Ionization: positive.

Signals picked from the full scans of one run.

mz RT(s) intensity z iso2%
579.542 1004 5.9e1 - -
265.953 1004 5.4e1 - -
766.705 1004 1.9e1 - -
501.379 1004 1.6e1 - -
676.653 1005 6.3e1 - -
635.617 1005 6.0e1 - -
658.595 1005 5.7e1 - -
565.536 1005 5.4e1 - -
686.628 1005 4.9e1 - -
645.582 1005 4.8e1 - -
702.662 1005 4.2e1 - -
673.613 1005 4.1e1 - -
542.546 1005 3.8e1 - -
469.903 1005 2.9e1 - -
613.517 1005 2.8e1 - -
443.314 1005 2.6e1 - -
186.146 1005 1.8e1 - -
464.402 1005 1.5e1 - -
616.555 1005 6.9e1 - -
609.584 1005 6.6e1 - -
614.541 1005 5.9e1 - -
656.594 1005 4.8e1 - -
706.700 1005 4.2e1 - -
665.643 1005 3.5e1 - -
653.654 1005 3.3e1 - -
105.954 1005 1.4e1 - -
646.600 1006 7.7e1 1 -
644.589 1006 7.3e1 - -
678.664 1006 5.9e1 - -
551.520 1006 4.2e1 - -
496.470 1006 3.8e1 - -
514.511 1006 2.4e1 - -
619.430 1006 2.4e1 - -
527.529 1006 2.3e1 - -
504.428 1006 2.1e1 - -
624.613 1006 6.2e1 - -
534.482 1006 4.7e1 - -
629.557 1006 4.7e1 - -
577.531 1006 4.7e1 - -
684.611 1006 4.0e1 - -
573.490 1006 3.8e1 - -
487.352 1006 2.8e1 - -
731.685 1006 2.5e1 - -
486.481 1006 1.6e1 - -
644.597 1007 7.5e1 - -
670.604 1007 4.2e1 - -
518.450 1007 2.3e1 - -
143.067 1007 2.3e1 - -
737.745 1007 1.8e1 - -
650.630 1007 7.7e1 - -
579.541 1007 6.1e1 - -
560.496 1007 5.5e1 - -
574.520 1007 5.5e1 - -
566.873 1007 4.2e1 - -
687.628 1007 3.6e1 - -
742.703 1007 2.3e1 - -
111.014 1007 1.7e1 - -
557.572 1007 1.4e1 - -
552.540 1008 8.0e1 - -
617.554 1008 5.5e1 - -
510.485 1008 5.2e1 - -
665.660 1008 3.4e1 - -
611.498 1008 1.8e1 - -
736.627 1008 1.6e1 - -
673.866 1008 1.4e1 - -
591.552 1008 5.6e1 - -
601.511 1008 4.5e1 - -
598.509 1008 3.3e1 - -
733.710 1008 2.9e1 - -
686.427 1008 1.4e1 - -
595.572 1009 6.8e1 - -
649.616 1009 5.7e1 - -
680.668 1009 4.8e1 - -
698.634 1009 3.6e1 - -
484.468 1009 2.6e1 - -
574.509 1009 6.6e1 - -
638.635 1009 6.5e1 - -
658.606 1009 6.5e1 - -
549.506 1009 4.0e1 - -
613.522 1009 3.9e1 - -
498.486 1009 3.6e1 - -
746.732 1009 2.6e1 - -
149.021 1009 1.7e1 - -
579.549 1010 5.7e1 - -
686.638 1010 5.5e1 - -
575.504 1010 4.5e1 - -
611.613 1010 3.5e1 - -
699.621 1010 2.8e1 - -
487.343 1010 2.8e1 - -
730.694 1010 2.7e1 - -
494.451 1010 2.6e1 - -
480.441 1010 2.4e1 - -
514.521 1010 2.0e1 - -
769.092 1010 1.9e1 - -
554.552 1010 7.5e1 - -
602.549 1010 7.3e1 - -
526.520 1010 5.7e1 - -
146.980 1010 3.7e1 - -
625.621 1010 3.7e1 - -
525.505 1010 3.3e1 - -
711.634 1010 1.8e1 - -
560.494 1011 5.3e1 - -
663.645 1011 4.2e1 - -
575.515 1011 4.2e1 - -
694.704 1011 3.7e1 - -
570.587 1011 3.3e1 - -
683.603 1011 2.9e1 - -
652.645 1011 7.7e1 - -
443.320 1011 2.7e1 - -
616.552 1012 7.3e1 - -
672.626 1012 6.6e1 - -
661.609 1012 5.2e1 - -
603.549 1012 4.9e1 - -
512.498 1012 4.8e1 - -
586.524 1012 4.6e1 - -
569.571 1012 4.3e1 - -
726.662 1012 2.9e1 - -
170.094 1012 1.8e1 - -
471.323 1012 1.7e1 - -
429.291 1012 1.7e1 - -
623.601 1012 6.9e1 - -
666.654 1012 6.5e1 - -
588.536 1012 5.8e1 - -
691.666 1012 3.9e1 - -
584.584 1012 3.7e1 - -
703.701 1012 2.4e1 - -
527.528 1012 2.3e1 - -
362.924 1013 5.9e1 - -
628.561 1013 5.1e1 - -
718.704 1013 4.5e1 - -
521.469 1013 3.1e1 - -
466.417 1013 2.6e1 - -
635.599 1013 6.7e1 - -
609.595 1013 6.4e1 - -
633.590 1013 6.2e1 - -
546.488 1013 4.6e1 - -
599.507 1013 3.8e1 - -
513.503 1013 2.3e1 - -
504.435 1013 2.2e1 - -
273.163 1013 1.4e1 - -
562.511 1014 7.3e1 - -
265.958 1014 7.3e1 - -
553.525 1014 5.2e1 - -
585.476 1014 3.0e1 - -
525.499 1014 3.0e1 - -
559.486 1014 2.7e1 - -
103.955 1014 2.3e1 - -
568.554 1014 7.9e1 - -
624.622 1014 7.4e1 - -
157.080 1014 7.2e1 - -
589.523 1014 4.5e1 - -
538.155 1014 3.7e1 - -
506.457 1014 3.3e1 - -
713.625 1014 2.1e1 - -
605.562 1015 7.8e1 - -
595.580 1015 6.4e1 - -
647.599 1015 6.1e1 - -
537.153 1015 6.0e1 - -
663.632 1015 6.0e1 - -
625.615 1015 3.8e1 - -
724.672 1015 3.3e1 - -
627.529 1015 3.1e1 - -
727.653 1015 2.6e1 - -
519.453 1015 2.6e1 - -
447.893 1015 2.0e1 - -
674.636 1015 6.4e1 - -
567.543 1015 5.8e1 - -
565.538 1015 5.6e1 - -
617.562 1015 5.6e1 - -
541.101 1015 5.5e1 - -
655.573 1015 3.8e1 - -
744.702 1015 3.0e1 - -
511.497 1015 2.6e1 - -
528.527 1015 2.2e1 - -
621.585 1016 7.0e1 - -
678.657 1016 5.9e1 - -
631.575 1016 5.5e1 - -
730.668 1016 4.2e1 - -
539.161 1016 1.8e1 - -
574.510 1016 5.9e1 - -
659.602 1016 4.7e1 - -
643.577 1016 4.6e1 - -
520.468 1016 4.4e1 - -
535.483 1016 4.3e1 - -
714.672 1016 3.6e1 - -
547.470 1016 3.0e1 - -
715.662 1016 2.7e1 - -
728.697 1016 2.6e1 - -
591.553 1017 6.7e1 - -
716.684 1017 3.7e1 - -
484.473 1017 2.9e1 - -
640.676 1017 2.4e1 - -
557.571 1017 1.7e1 - -
662.642 1017 7.7e1 - -
548.501 1017 6.5e1 - -
540.534 1017 6.4e1 - -
734.740 1017 4.5e1 - -
587.498 1017 4.5e1 - -
657.582 1017 4.3e1 - -
685.610 1017 3.3e1 - -
